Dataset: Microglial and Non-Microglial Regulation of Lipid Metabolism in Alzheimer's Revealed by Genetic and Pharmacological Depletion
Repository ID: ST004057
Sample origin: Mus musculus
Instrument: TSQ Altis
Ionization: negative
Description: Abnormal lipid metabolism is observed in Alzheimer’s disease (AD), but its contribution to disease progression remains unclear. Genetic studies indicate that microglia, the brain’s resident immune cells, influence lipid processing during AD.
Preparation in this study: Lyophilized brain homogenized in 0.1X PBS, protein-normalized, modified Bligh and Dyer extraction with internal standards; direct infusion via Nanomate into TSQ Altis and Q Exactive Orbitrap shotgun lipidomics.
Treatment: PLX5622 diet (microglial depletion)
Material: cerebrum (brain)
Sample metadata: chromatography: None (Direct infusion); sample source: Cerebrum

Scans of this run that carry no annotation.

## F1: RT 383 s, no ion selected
# m/z	Height
550.435	0.550
551.644	0.063
559.083	0.092
564.537	1.000
565.592	0.430
585.501	0.092
592.700	0.054
594.474	0.090

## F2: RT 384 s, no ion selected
# m/z	Height
536.417	0.147
550.376	1.000
551.527	0.194
555.167	0.077
564.562	0.718
565.424	0.375
566.500	0.039
646.583	0.140
647.751	0.130
648.667	0.063
662.667	0.039
675.501	0.103

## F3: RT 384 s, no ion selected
# m/z	Height
550.484	0.621
551.668	0.031
564.465	1.000
565.604	0.057
577.167	0.103
646.656	0.058
647.649	0.032

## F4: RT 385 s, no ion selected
# m/z	Height
550.441	1.000
551.427	0.166
564.465	0.956
565.463	0.401
566.631	0.051
646.692	0.309
677.174	0.056

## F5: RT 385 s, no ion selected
# m/z	Height
506.417	0.030
550.373	0.207
551.466	0.281
564.533	1.000
565.424	0.228
566.426	0.024
592.583	0.116
599.333	0.103
603.500	0.036
612.505	0.188
618.500	0.056
634.759	0.068
646.540	0.335
647.417	0.069

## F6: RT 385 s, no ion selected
# m/z	Height
550.356	0.718
551.492	0.104
558.251	0.154
564.399	1.000
565.433	0.058
573.009	0.039
591.167	0.033
592.734	0.064
611.169	0.237
647.750	0.028
661.834	0.049

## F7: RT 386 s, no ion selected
# m/z	Height
543.440	0.026
550.421	0.453
564.516	1.000
565.591	0.024
580.500	0.073
585.167	0.029
646.917	0.022

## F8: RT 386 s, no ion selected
# m/z	Height
550.467	0.529
551.544	0.065
564.516	1.000
565.473	0.475
567.836	0.080
606.583	0.023
620.366	0.129

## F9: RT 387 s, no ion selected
# m/z	Height
550.433	0.532
551.464	0.085
552.417	0.052
564.409	1.000
566.750	0.033
646.752	0.249
660.667	0.063

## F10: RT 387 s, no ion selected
# m/z	Height
550.611	0.695
552.752	0.191
562.588	0.111
564.511	1.000
565.321	0.510
583.672	0.094
594.617	0.084
620.672	0.260

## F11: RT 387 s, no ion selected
# m/z	Height
550.780	0.200
551.582	0.070
564.466	1.000
565.563	0.117
646.750	0.187

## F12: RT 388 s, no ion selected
# m/z	Height
522.252	0.304
547.500	0.100
550.442	1.000
551.705	0.144
564.559	0.655
565.425	0.255
575.167	0.185
580.667	0.299
590.667	0.130
618.838	0.244
620.667	0.030
621.667	0.040
646.723	0.439
659.460	0.154
